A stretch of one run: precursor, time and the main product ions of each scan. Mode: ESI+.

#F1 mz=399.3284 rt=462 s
# m/z  I(rel)
397.4006  55
365.2415  53
358.2685  58
353.2829  74
343.2357  99
331.2908  53
327.2314  70
323.2327  55
321.1748  55
299.3367  52
299.1553  100
285.1793  70
259.0806  53
247.1997  51
243.9404  56
226.9473  53
187.0299  64
186.0187  57
171.1150  99
129.0651  61
122.0648  53
108.0861  64

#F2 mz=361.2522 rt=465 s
# m/z  I(rel)
359.2230  7
344.2337  9
343.2231  11
329.2649  10
328.2614  22
316.2017  11
315.1928  30
306.1785  14
276.1988  9
275.1924  16
274.1887  95
236.1364  15
235.1295  100
234.1568  16
233.1473  16
223.1345  12
181.0790  8
179.1040  13
173.0940  9
165.0867  8
159.1123  6
110.0331  6

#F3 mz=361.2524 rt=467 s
# m/z  I(rel)
359.2207  10
343.2214  30
329.2698  7
328.2607  22
316.1924  29
315.1918  100
306.1796  12
303.2007  7
286.1852  9
285.1849  7
275.1901  10
275.1612  38
274.1888  25
273.1791  13
263.1601  9
236.1307  8
235.1585  16
235.1276  49
234.1573  60
233.1533  7
226.9518  7
133.0630  12

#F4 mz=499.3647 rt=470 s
# m/z  I(rel)
496.5852  10
481.3278  12
473.0291  14
470.1763  9
442.2939  15
440.2731  34
439.2827  100
394.8613  9
382.8476  10
330.3279  10
327.2250  18
308.2382  11
275.1750  14
243.1390  9
242.1190  11
241.1104  10
236.9684  12
197.1223  10
190.0772  10
185.0156  12
176.7869  11
159.0734  10

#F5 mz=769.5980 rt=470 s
# m/z  I(rel)
767.4955  9
765.5001  5
634.4603  4
634.0392  4
542.8729  5
501.3358  4
500.3349  10
499.3426  11
498.9144  4
439.2787  7
423.3189  5
356.3309  6
327.2313  4
306.1869  4
295.2068  5
295.1537  4
294.2109  12
294.1185  4
293.2076  100
227.9589  4
226.9490  5
165.0786  4

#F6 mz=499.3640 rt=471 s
# m/z  I(rel)
496.5663  19
496.3351  19
481.3285  37
459.3424  26
454.7983  18
440.2829  38
439.2832  100
430.9089  21
424.7583  20
384.2567  21
363.9197  21
355.2240  19
343.0999  21
341.6636  27
294.9334  21
293.2073  22
287.1665  27
253.1026  20
232.0464  22
226.9496  65
170.9766  19
158.9608  38

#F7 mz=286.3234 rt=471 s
# m/z  I(rel)
284.3190  49
284.2958  63
280.1270  42
265.2460  35
254.0249  37
247.2377  40
239.2015  34
220.9334  60
219.1096  39
208.1805  46
207.1718  100
159.9460  35
159.1214  41
142.9749  45
133.1056  43

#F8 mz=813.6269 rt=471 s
# m/z  I(rel)
776.7785  6
768.1157  7
732.9368  7
719.9066  8
717.2974  7
683.2380  8
653.3859  7
499.3286  34
467.3589  7
441.2970  7
432.2900  8
362.9256  7
339.2356  6
338.2414  11
337.3471  8
337.2336  100
273.1585  9
271.1097  8
247.1282  7
235.1277  24
226.9460  7
110.0381  9

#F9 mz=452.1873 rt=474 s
# m/z  I(rel)
449.3634  21
449.2705  26
437.1540  22
434.1533  100
433.3034  20
401.1867  24
392.1592  46
391.1592  20
390.1607  70
381.3068  23
373.1232  20
364.8573  24
349.1200  30
338.0429  23
310.1630  23
308.0389  21
301.1679  20
250.0077  53
248.9953  35
200.0505  24
179.1127  20
122.9548  22

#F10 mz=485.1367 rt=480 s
# m/z  I(rel)
482.2996  100
482.0153  57
463.8110  62
460.8794  61
459.2571  56
441.2201  75
419.1199  56
415.1891  58
406.2342  94
394.1619  64
368.7880  60
368.1041  56
350.8929  54
311.8236  67
289.2306  61
288.9261  75
273.1681  68
249.1628  74
207.1534  57
202.1167  62
184.2315  60
109.0630  60

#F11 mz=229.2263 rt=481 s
# m/z  I(rel)
205.1814  29
199.1143  31
191.1775  27
187.1612  19
177.1630  21
174.1531  19
173.1517  28
169.0352  19
167.1823  19
167.1441  46
145.1182  40
135.1137  31
131.1064  35
118.1019  19
117.0894  84
111.1263  19
109.0981  21
103.0737  100
101.0557  33
99.0819  24
93.0669  19
87.0230  20

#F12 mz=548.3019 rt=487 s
# m/z  I(rel)
546.3719  86
545.5074  43
545.4199  35
545.3632  100
514.8221  36
410.3848  33
409.1640  32
389.2654  34
347.2598  35
317.2031  36
302.2089  38
300.8851  31
275.0960  35
236.1329  60
228.1635  32
226.9522  62
211.1979  32
210.1463  40
192.9365  33
163.1053  31
139.0748  37
120.9591  32

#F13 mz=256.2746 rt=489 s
# m/z  I(rel)
246.2840  70
241.0581  74
238.1651  100
227.1245  98
219.1714  80
217.0784  78
214.2140  84
212.0985  88
207.9816  64
181.0843  70
165.1631  98
158.1486  74
148.1156  78
131.9713  86
121.0971  82
111.0781  72
101.9474  96

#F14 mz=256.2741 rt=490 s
# m/z  I(rel)
238.1439  67
237.2141  62
215.1416  76
211.0594  60
205.1162  62
200.9078  100
199.1063  62
197.1396  69
193.0474  67
189.1662  83
178.9880  60
163.1437  67
161.1415  66
151.1103  66
145.8812  62
139.9896  64
123.0743  76
105.0720  100
102.0903  71
93.0700  88

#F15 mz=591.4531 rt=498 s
# m/z  I(rel)
589.4254  100
588.3577  6
555.3503  7
542.8674  6
459.1621  6
397.3722  7
378.2421  7
364.2336  5
361.2144  5
336.2184  6
335.2157  8
319.1194  5
307.7068  7
307.2252  6
304.1801  5
303.1882  6
285.2293  8
279.1914  6
279.1442  6
255.0275  6
249.1025  7
235.1271  6

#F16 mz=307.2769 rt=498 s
# m/z  I(rel)
305.2431  24
305.1668  100
243.2007  32
231.1672  33
219.2080  40
198.8612  28

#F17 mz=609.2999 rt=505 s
# m/z  I(rel)
592.6063  59
591.2544  90
559.2736  61
550.2473  97
539.0778  61
535.2858  58
531.2274  72
499.2133  65
487.2278  66
336.9232  61
333.2688  65
325.2739  86
324.2361  65
323.2054  100
321.2468  70
317.2105  68
271.1392  59
270.2747  70
249.2071  58
239.1554  66
231.9312  62
226.9494  79

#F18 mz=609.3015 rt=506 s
# m/z  I(rel)
592.2555  48
591.2537  53
560.2296  36
559.3254  33
559.2326  65
551.2555  67
550.2498  43
531.2365  100
515.2330  35
504.2462  30
499.2125  38
485.2422  42
477.2240  48
476.2111  62
461.1910  44
448.2513  31
430.9200  30
416.2770  36
397.1991  32
319.7716  37
226.9435  48
190.1709  32

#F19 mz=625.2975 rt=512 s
# m/z  I(rel)
621.3896  49
597.3547  53
586.3004  52
548.2368  59
538.2498  72
521.2361  60
493.2527  49
480.2523  59
449.2592  65
424.9002  90
401.1759  49
390.9958  61
366.8914  49
356.9085  83
346.2336  55
336.9343  51
307.2184  100
295.1612  63
288.9187  74
260.0400  55
226.9477  96
175.0924  55

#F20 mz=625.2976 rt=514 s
# m/z  I(rel)
612.6531  36
566.2452  55
565.2425  100
547.2252  39
538.2548  76
537.2481  44
523.2264  39
521.2524  68
504.2455  48
503.2421  40
494.2609  42
492.2645  46
492.2193  53
490.8833  31
466.2373  81
465.2282  64
451.2090  96
422.2310  46
345.2356  61
319.2130  33
226.9497  50
128.1512  30

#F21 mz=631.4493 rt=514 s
# m/z  I(rel)
629.8924  38
629.4008  39
584.2488  45
430.9159  100
398.7078  74
393.3684  40
350.2837  37
349.2704  93
347.2415  38
315.2744  42
312.8758  39
308.2214  36
307.2250  56
305.2444  37
304.2610  40
273.1223  40
271.0212  45
267.2726  55
241.1108  41
237.1343  43
226.9597  53
51.9490  39

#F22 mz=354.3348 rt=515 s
# m/z  I(rel)
352.1729  7
349.3127  24
344.1880  10
341.2366  8
333.2996  11
332.3046  23
331.3003  100
325.0533  14
314.2942  14
313.2909  32
303.2825  7
295.2797  23
288.9204  11
276.0839  10
178.1340  8
145.1031  7
131.0855  9
129.0689  10
127.0920  7
113.0778  19
100.0611  9
99.0590  7

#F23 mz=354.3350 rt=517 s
# m/z  I(rel)
349.3116  7
341.3619  7
335.1863  8
332.3057  22
331.3006  100
314.2938  17
313.2896  52
311.1446  7
295.2791  15
287.1865  11
263.2496  6
255.1967  6
251.2693  9
202.1706  6
184.2154  7
167.1799  6
147.0798  8
129.0726  12
114.0854  7
103.0557  6
99.0630  11
97.1028  8

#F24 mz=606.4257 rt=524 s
# m/z  I(rel)
603.8971  39
603.4986  33
603.4118  62
592.2576  45
591.2610  100
578.8864  41
563.2571  40
560.2302  57
559.2294  60
549.2456  52
533.3112  31
531.2363  70
521.2365  37
509.5561  45
476.2422  34
365.2735  31
288.1314  39
275.1718  42
263.1571  47
263.1225  32
226.9568  30
221.1173  29

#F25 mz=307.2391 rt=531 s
# m/z  I(rel)
305.2445  25
305.2025  74
305.1606  100
278.2519  34
264.2361  45
263.2426  46
246.0192  36
245.2175  34
228.1371  35
207.2171  45
191.0946  50
189.1571  35
171.1409  36
171.0290  35
163.1490  51
147.1173  35
121.0967  35
111.1183  39

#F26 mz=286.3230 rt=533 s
# m/z  I(rel)
284.2960  78
268.3022  38
229.8899  43
220.9293  100
216.9498  38
207.1702  80
189.1680  41
180.0682  38
179.1746  53
163.1463  44
144.0982  40
95.0797  42

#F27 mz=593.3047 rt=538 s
# m/z  I(rel)
591.2162  25
590.4863  20
590.4012  22
589.4705  29
562.8658  21
534.2543  43
533.2529  100
511.8957  22
506.2296  58
492.2704  19
489.2592  20
488.2496  34
461.2262  52
460.2208  31
448.2191  22
378.3672  24
354.1256  23
302.8045  25
277.1600  24
260.8653  21
174.9922  27
137.0543  24

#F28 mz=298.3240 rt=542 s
# m/z  I(rel)
296.2883  60
296.2558  40
283.0389  46
278.2276  52
276.2623  43
257.2458  42
255.1328  39
251.2247  59
250.9535  51
241.2464  46
237.2136  61
228.2312  100
191.1765  39
181.1564  39
151.1515  53
150.0548  51
103.0920  46

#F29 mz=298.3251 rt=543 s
# m/z  I(rel)
296.2899  30
264.9506  39
258.1624  28
257.2451  19
239.1733  30
232.9260  31
229.2311  25
228.2303  100
220.9351  20
195.9921  31
183.1469  30
176.1470  36
169.0273  40
141.1195  29

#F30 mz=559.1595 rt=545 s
# m/z  I(rel)
557.3685  60
556.8587  53
553.7421  53
525.8459  63
492.9755  53
488.3199  69
424.8924  77
420.0660  53
416.2848  77
399.8769  53
376.8664  53
365.1850  73
354.8938  62
352.8943  100
314.2748  55
288.9278  85
277.1301  52
251.1052  52
235.1215  53
226.9497  85
162.0598  75
140.9543  64

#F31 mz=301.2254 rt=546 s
# m/z  I(rel)
299.3123  34
279.2215  38
276.2607  66
263.1204  40
258.2510  100
257.2469  94
245.1483  46
240.2338  64
239.2353  43
235.1156  38
222.2199  38
177.0916  61
171.1717  50
95.0873  45
87.9278  43

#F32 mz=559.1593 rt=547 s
# m/z  I(rel)
557.3289  10
556.3821  8
554.3137  8
529.3158  7
520.9735  6
444.3741  6
433.3747  8
427.1200  6
422.2144  6
352.7672  6
303.2366  8
302.2151  25
301.2755  7
301.2088  100
299.0961  9
283.1096  6
236.1422  7
216.9201  8
177.1128  6
177.0254  7
169.1285  7
140.9519  7

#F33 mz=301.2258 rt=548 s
# m/z  I(rel)
299.3263  13
299.2230  12
276.2632  29
275.3037  11
275.2528  9
273.1382  15
259.2524  19
258.9844  11
258.2493  100
257.2442  48
241.2354  14
240.2329  10
239.2324  16
238.2170  15
235.1274  11
233.1144  12
222.2225  14
207.1818  11
191.1819  14
139.1474  12
135.1176  16

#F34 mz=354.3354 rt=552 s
# m/z  I(rel)
349.3080  15
333.7919  8
333.2993  10
332.3011  22
332.2555  8
331.7531  8
331.3000  100
331.2596  16
314.2995  8
313.2927  34
307.2330  7
288.9201  8
278.1681  9
251.2755  8
229.2057  7
204.1337  8
194.1299  7
147.0831  14
135.0831  10
129.0698  12
127.0943  8
113.0566  8

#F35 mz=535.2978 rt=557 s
# m/z  I(rel)
533.3114  21
533.2512  36
532.3420  23
508.2796  59
507.2757  100
506.2357  46
489.2604  20
463.7423  22
463.2796  28
463.2536  29
462.2294  34
448.2176  60
447.2162  45
435.2498  47
434.2395  51
433.2083  67
422.2632  24
396.2352  21
358.8378  20
342.1895  24
338.7446  25
212.9660  24

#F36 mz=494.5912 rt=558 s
# m/z  I(rel)
492.5397  61
481.8051  47
466.5150  62
402.7552  59
356.9059  54
341.6703  61
340.2113  50
328.1537  46
315.1465  46
301.2130  51
288.9208  53
273.8361  51
271.7289  58
270.3138  53
242.2872  100
241.0887  46
240.0607  47
226.9512  67
158.9630  55
119.0838  51

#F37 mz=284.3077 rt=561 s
# m/z  I(rel)
282.2864  57
268.3053  55
259.1691  69
253.2132  54
251.1398  74
244.2235  55
240.2306  57
232.1675  63
213.0358  57
190.9373  55
189.1619  100
181.1565  65
169.1517  54
164.1466  65
158.9656  57
135.1177  55
125.0939  68
125.0628  69
115.0761  66
99.1156  85

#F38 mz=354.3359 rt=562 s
# m/z  I(rel)
350.2963  5
349.3058  8
333.3066  9
332.3531  6
332.3022  20
331.7547  5
331.2997  100
322.2538  6
315.2878  8
314.2956  11
313.2896  38
296.2804  11
295.2797  8
266.2806  5
251.2700  7
247.1966  5
147.0815  9
132.0878  9
131.0849  5
129.0713  12
114.0758  8
113.0778  5

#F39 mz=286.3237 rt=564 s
# m/z  I(rel)
284.3312  10
284.2925  100
283.1997  14
272.0210  15
268.2655  17
249.2663  21
235.8728  14
220.9329  26
216.0529  15
215.0915  14
207.1745  11
200.9694  14
189.1664  16
185.1618  20
131.0399  14
109.1024  15

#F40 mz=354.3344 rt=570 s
# m/z  I(rel)
349.3107  11
332.3044  28
331.3017  100
331.2584  8
322.2424  7
314.2957  15
313.2894  62
296.2883  8
295.2827  17
288.9260  10
227.1813  7
226.9564  9
171.1352  7
168.1849  7
139.1476  8
131.1038  7
129.0712  12
125.1318  7
113.0714  10
111.0613  14
100.0610  7
99.0640  7

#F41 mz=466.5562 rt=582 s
# m/z  I(rel)
463.7864  86
462.4158  70
449.3313  75
443.2345  81
430.9095  67
387.2584  65
385.3493  65
381.2868  63
346.3488  68
333.1239  67
331.9661  79
312.9677  72
295.1957  79
292.1940  74
264.9302  90
262.9402  79
237.0305  65
233.1334  100
167.0721  75
135.0502  61
128.9509  77

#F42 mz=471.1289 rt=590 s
# m/z  I(rel)
469.5345  5
468.5418  9
467.5460  7
439.4078  8
417.6667  10
392.0864  7
336.1307  11
289.0345  7
288.0323  10
287.0250  6
286.0309  24
208.0856  9
206.9674  8
173.1154  21
172.1128  100
129.1467  11
116.0501  34
62.9381  8
45.0356  8

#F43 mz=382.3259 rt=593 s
# m/z  I(rel)
380.2822  69
367.3441  57
361.2893  100
341.3178  76
335.2337  78
294.3102  73
283.8872  71
269.8788  88
256.2089  94
255.1396  73
249.9113  86
243.9470  69
239.1984  74
226.9476  78
226.1508  71
192.1440  88
172.1079  76
129.0721  76
107.9663  86
100.0751  92

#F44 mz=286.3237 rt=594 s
# m/z  I(rel)
284.3289  38
284.2923  100
234.2283  22
208.1848  29
201.0345  26
197.9730  24
189.1630  20
139.1288  23
90.9792  22

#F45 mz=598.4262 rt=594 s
# m/z  I(rel)
596.4058  68
595.9358  61
566.8795  60
550.7532  100
511.3698  98
497.3824  64
448.0192  89
412.2216  77
397.2860  64
377.2528  61
374.8752  63
366.8947  61
360.8806  69
340.3439  87
329.3089  66
295.1472  68
293.1298  86
278.1748  74
276.1171  71
226.9483  61
210.1118  90
188.1041  90

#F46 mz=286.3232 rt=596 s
# m/z  I(rel)
284.2909  100
276.9012  25
268.2917  29
267.9495  36
253.2099  27
230.8742  30
220.9347  44
220.8836  23
216.9199  28
209.0455  24
189.1619  50
153.0195  26

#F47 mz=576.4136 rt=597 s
# m/z  I(rel)
574.9063  55
574.5896  51
574.4075  68
573.8931  48
573.4928  89
573.4521  53
573.4009  54
565.8823  86
565.3945  65
517.2729  67
494.5485  49
447.3832  49
442.8688  80
440.7939  45
430.3344  46
424.7907  46
317.1606  56
294.9386  45
226.9510  100
207.1420  54
188.0932  45
177.1131  50

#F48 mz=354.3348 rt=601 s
# m/z  I(rel)
350.3072  8
349.3121  13
332.3039  24
331.3016  100
331.2231  7
314.2916  11
313.2915  46
311.2717  14
303.2659  7
295.2828  20
274.1632  8
253.2329  7
227.1640  7
191.1509  7
177.1317  10
149.0986  6
146.1940  8
139.0963  7
127.0936  6
114.0793  8
113.0738  9
112.0623  9

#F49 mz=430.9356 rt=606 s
# m/z  I(rel)
429.3299  15
429.3025  13
409.2726  10
361.2437  10
346.9892  12
345.8038  9
329.2387  9
311.2933  13
305.1607  11
293.2047  11
268.9607  9
252.8745  9
244.0744  10
229.9740  8
228.9501  9
227.9493  8
226.9499  100
226.8786  8
173.0256  9
164.9688  10
158.9629  17
104.9149  10

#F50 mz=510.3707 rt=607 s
# m/z  I(rel)
508.5436  100
507.8589  9
507.5898  9
507.3295  11
492.4180  8
489.1771  7
485.9249  7
471.0989  9
429.2981  7
397.2259  7
383.0578  10
376.8735  7
373.2463  8
359.2863  9
344.3760  7
329.2354  7
306.8733  8
268.3013  8
227.0252  8
226.9460  15
188.1011  8
158.9830  7

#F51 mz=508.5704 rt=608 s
# m/z  I(rel)
506.5619  84
505.3089  53
500.9881  62
499.3723  62
492.5377  49
481.2591  49
468.8004  51
442.8749  45
397.2292  93
375.3334  55
343.1287  59
320.8716  49
300.6915  53
299.1713  70
284.2858  100
256.3008  57
256.2550  91
243.9403  55
238.1402  54
232.1247  64
223.0659  69

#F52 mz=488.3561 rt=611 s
# m/z  I(rel)
486.8387  100
486.3659  40
485.9740  66
485.3406  81
477.3381  60
395.2219  66
350.9006  54
335.8461  54
226.9566  57
216.9172  84

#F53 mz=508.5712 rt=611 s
# m/z  I(rel)
505.3868  33
471.1158  57
467.1694  26
441.3242  37
436.4505  37
414.7659  25
397.2583  25
377.1756  25
354.2829  26
352.3487  27
344.1439  24
314.2396  36
308.8784  30
306.9017  36
265.7940  27
256.2592  100
255.9317  30
246.0966  31
240.2677  32
238.9091  26
226.9476  27
216.9259  28

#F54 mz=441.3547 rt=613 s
# m/z  I(rel)
439.7505  34
438.4993  35
425.6575  35
402.4048  36
402.3011  43
389.3172  39
385.4194  39
374.8372  35
371.1608  50
350.1520  37
311.3359  45
308.9016  71
306.8948  81
285.1599  53
235.9040  35
226.9482  100
210.8224  35
172.7851  45
170.1969  46
158.9622  38
158.8329  56
150.1381  35

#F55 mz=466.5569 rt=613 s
# m/z  I(rel)
464.3575  46
463.3146  54
424.2829  64
407.2345  57
242.2466  59
226.9510  51
189.1623  59
182.8862  59
172.1160  59
135.0535  79
106.0823  100

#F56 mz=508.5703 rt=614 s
# m/z  I(rel)
507.0175  16
485.7991  18
468.2289  15
460.1669  16
443.3342  20
442.3371  44
441.3307  100
414.8125  16
380.2787  18
372.2521  15
306.8987  21
284.3169  17
284.2934  18
276.1539  15
269.1047  15
256.2580  17
247.8173  15
226.9476  19
198.9603  14
184.8808  15
180.9185  14
148.0529  21

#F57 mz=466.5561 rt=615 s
# m/z  I(rel)
464.3095  60
443.3618  51
426.2324  55
352.8648  58
257.1817  100
243.9347  54
226.9418  65
207.8877  54
175.9679  63
166.0855  72

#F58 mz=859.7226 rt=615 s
# m/z  I(rel)
856.5573  5
823.5096  5
775.7086  5
560.5124  4
494.5663  5
461.0296  5
451.3499  4
443.3433  14
442.3348  29
441.3343  100
439.1482  5
437.3453  5
430.9297  6
430.8471  4
370.3535  5
362.9350  7
327.8481  5
313.0942  4
308.0013  5
294.9321  5
243.9440  5
226.9487  8

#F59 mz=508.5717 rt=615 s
# m/z  I(rel)
506.5443  8
492.3442  8
487.8065  8
443.3472  8
442.3312  26
441.3319  100
400.2834  9
374.8880  10
371.1680  9
368.3911  9
306.8904  16
284.2933  12
271.0017  8
261.9661  8
260.8912  8
256.2597  16
243.1147  8
235.1280  10
226.9431  8
187.0793  8
156.0681  9
123.1163  8

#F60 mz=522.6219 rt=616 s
# m/z  I(rel)
520.8419  43
520.5811  100
508.4430  28
488.3400  56
482.2867  49
482.2122  35
481.2811  60
456.8378  37
456.3104  25
454.3313  25
388.8462  44
321.8605  28
320.8614  35
248.1900  29
212.0290  25
189.1429  27
185.8876  31
184.8926  25
182.8849  28
163.1054  28
158.9632  30
107.0829  30

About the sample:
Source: Cyanobacteria
Acquired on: maXis
Preparation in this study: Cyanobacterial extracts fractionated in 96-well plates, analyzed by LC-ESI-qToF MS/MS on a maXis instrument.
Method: LC-ESI-qToF MS/MS, maXis
Title: Cyanobacteria
Accession: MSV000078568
